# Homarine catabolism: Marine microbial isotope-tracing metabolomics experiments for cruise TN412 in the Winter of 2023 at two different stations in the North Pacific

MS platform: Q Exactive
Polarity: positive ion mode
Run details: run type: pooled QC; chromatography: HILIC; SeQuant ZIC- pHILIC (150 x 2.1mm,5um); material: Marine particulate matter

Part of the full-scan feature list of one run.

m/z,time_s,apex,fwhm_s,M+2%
108.081,271,3.2e4,24,-
112.175,272,7.0e4,7,-
244.264,272,3.3e4,19,-
125.043,272,2.5e5,40,11
329.280,272,4.0e4,31,-
492.324,272,3.2e4,19,-
137.069,274,7.1e4,12,-
464.845,274,3.2e4,25,-
288.290,274,3.2e4,20,-
115.087,275,7.6e4,13,-
131.057,275,7.0e4,15,-
112.200,276,3.5e4,167,-
163.076,276,3.4e4,37,-
105.045,277,4.1e4,9,-
335.158,277,3.2e4,27,-
95.050,278,4.0e4,8,-
112.062,279,7.6e4,25,-
128.082,279,3.4e4,21,-
120.102,280,2.1e5,4,-
70.066,280,9.1e4,80,-
112.051,283,5.8e4,7,-
112.421,284,5.0e4,9,-
114.067,284,3.6e4,18,-
199.169,284,3.3e4,59,-
97.040,285,4.9e4,15,-
105.045,285,4.4e4,8,-
420.146,285,3.6e4,50,-
102.067,285,3.4e4,45,-
202.922,285,3.1e4,15,-
424.263,285,3.0e4,20,-
273.095,285,1.9e5,111,-
80.050,285,8.9e4,183,-
150.027,285,3.1e4,39,-
227.212,286,3.8e4,16,-
124.004,286,3.3e4,42,-
224.095,287,7.5e4,16,-
102.034,288,3.1e4,25,-
112.421,289,3.6e4,15,-
215.164,289,3.5e4,17,-
141.113,290,3.3e4,90,-
362.093,290,3.2e4,40,-
112.051,291,6.0e4,5,-
112.175,291,5.2e4,18,-
315.301,292,3.5e4,33,-
127.033,294,8.4e4,49,-
216.095,294,3.7e4,54,-
110.072,296,3.1e5,4,-
122.071,296,3.0e5,4,-
136.087,296,1.8e5,5,-
151.097,296,1.3e5,5,-
111.092,296,1.2e5,4,-
109.076,296,9.3e4,5,-
138.066,296,6.8e4,12,-
128.082,296,6.5e4,3,-
111.067,296,4.7e4,37,-
100.051,296,3.5e4,12,-
153.077,296,3.0e4,10,-
195.088,296,3.0e4,27,-
392.288,297,4.4e4,75,-
158.081,297,3.4e4,53,-
258.170,297,9.4e4,26,-
154.053,297,7.7e4,12,-
241.004,297,4.5e4,125,-
95.050,298,4.9e4,6,-
94.546,299,7.6e4,37,-
230.140,299,3.9e4,9,-
177.033,300,6.1e4,14,-
290.086,300,4.1e4,26,-
283.123,300,3.8e4,21,-
282.119,300,3.4e4,15,-
126.092,300,3.2e4,38,-
96.081,302,8.4e4,7,-
632.848,302,3.5e4,25,-
271.115,302,3.0e4,27,-
105.044,303,3.4e4,10,-
251.160,303,3.3e4,27,-
400.916,303,3.0e4,31,-
335.158,304,3.2e4,8,-
90.092,305,9.8e4,82,-
209.102,305,8.9e4,23,-
270.098,305,4.6e4,27,-
104.107,305,3.8e4,21,-
112.421,305,3.5e4,10,-
239.149,305,3.0e4,22,-
270.104,306,4.5e4,27,-
114.113,307,3.1e4,14,-
85.051,308,1.8e5,11,-
269.101,309,2.6e5,29,-
343.296,309,5.2e4,32,-
226.129,309,4.1e4,27,-
152.047,309,3.7e4,31,-
102.034,309,3.3e4,19,-
230.140,309,3.2e4,11,-
137.065,310,2.0e5,7,-
112.421,310,3.5e4,6,-
94.546,312,5.9e4,18,-
226.180,312,3.5e4,8,-
284.295,313,9.9e4,140,-
95.050,313,5.0e4,13,-
126.092,313,3.6e4,36,-
276.108,313,3.5e4,18,-
122.071,314,3.2e5,4,-
97.077,314,2.5e5,4,-
136.087,314,1.7e5,5,-
151.098,314,1.6e5,5,-
140.082,314,1.6e5,4,-
111.092,314,1.1e5,4,-
126.066,314,8.6e4,10,-
152.082,314,8.3e4,5,-
109.076,314,7.7e4,5,-
96.081,314,7.5e4,25,-
94.546,314,6.2e4,17,-
219.134,314,4.0e4,43,-
105.045,315,3.8e4,18,-
518.085,315,3.7e4,27,-
335.978,316,4.7e4,16,-
424.263,316,3.2e4,28,-
282.030,316,3.0e4,19,-
85.077,317,1.5e5,5,-
123.007,318,3.7e4,16,-
242.223,318,3.3e4,23,-
119.036,319,5.9e4,20,-
213.093,319,3.3e4,97,-
239.149,319,3.2e4,11,-
163.076,319,3.1e4,27,-
386.042,321,1.1e5,17,-
96.045,321,7.9e4,18,-
146.064,321,5.4e4,16,-
165.068,321,4.2e4,39,-
91.055,322,2.0e5,30,-
95.050,322,4.3e4,23,-
362.093,322,3.4e4,24,-
152.047,322,3.0e4,10,-
716.830,323,4.4e4,20,-
112.421,323,4.2e4,8,-
102.034,323,3.7e4,4,-
112.051,324,4.5e4,11,-
105.045,324,4.0e4,16,-
153.139,324,3.7e4,15,-
147.113,325,8.6e4,16,-
103.051,327,3.4e4,5,-
198.080,328,1.1e5,18,-
315.301,328,3.7e4,59,-
170.081,328,3.3e4,31,-
174.113,329,3.1e4,17,-
85.077,330,1.7e5,4,-
94.547,331,3.3e4,9,-
191.070,331,3.4e4,19,-
164.136,332,3.0e4,24,-
101.071,333,2.5e5,4,-
140.082,333,1.6e5,4,-
102.067,333,6.3e4,6,-
128.082,333,5.9e4,10,-
486.865,333,3.5e4,6,-
99.092,333,3.5e4,32,-
148.087,333,3.4e4,6,-
100.051,333,3.4e4,7,-
141.102,333,3.0e4,26,-
420.146,333,3.0e4,13,-
112.051,334,4.6e4,12,-
158.081,334,3.1e4,37,-
112.025,335,3.7e4,74,-
139.123,335,3.4e4,47,-
108.081,335,3.1e4,13,-
113.110,336,2.2e5,143,-
70.066,336,8.9e4,57,-
226.180,336,4.0e4,23,-
105.045,336,3.9e4,5,-
88.051,336,3.5e4,49,-
219.048,336,3.3e4,25,-
150.027,336,3.1e4,36,-
332.186,336,3.1e4,22,-
112.062,337,9.8e4,7,-
212.074,337,7.6e4,21,-
97.040,337,4.6e4,21,-
112.421,337,3.8e4,4,-
122.097,337,3.4e4,34,-
65.027,337,3.1e4,108,-
215.077,337,3.0e4,67,-
425.860,338,5.3e4,9,-
100.040,338,5.1e4,25,-
67.055,339,7.9e4,110,-
216.095,339,4.6e4,37,-
335.158,339,3.4e4,29,-
230.140,340,3.2e4,11,-
359.888,341,6.0e4,11,-
69.045,341,3.0e4,16,-
336.326,342,7.0e4,74,-
365.207,342,4.0e4,39,-
112.051,342,3.4e4,5,-
253.924,342,1.6e5,23,-
112.421,342,5.1e4,16,-
83.038,342,3.2e4,7,-
141.001,343,2.5e5,378,-
256.264,343,2.3e5,284,-
292.014,343,1.3e5,193,-
124.041,343,1.3e5,88,-
316.189,343,1.1e5,119,-
400.244,343,9.5e4,112,-
228.069,343,7.7e4,31,-
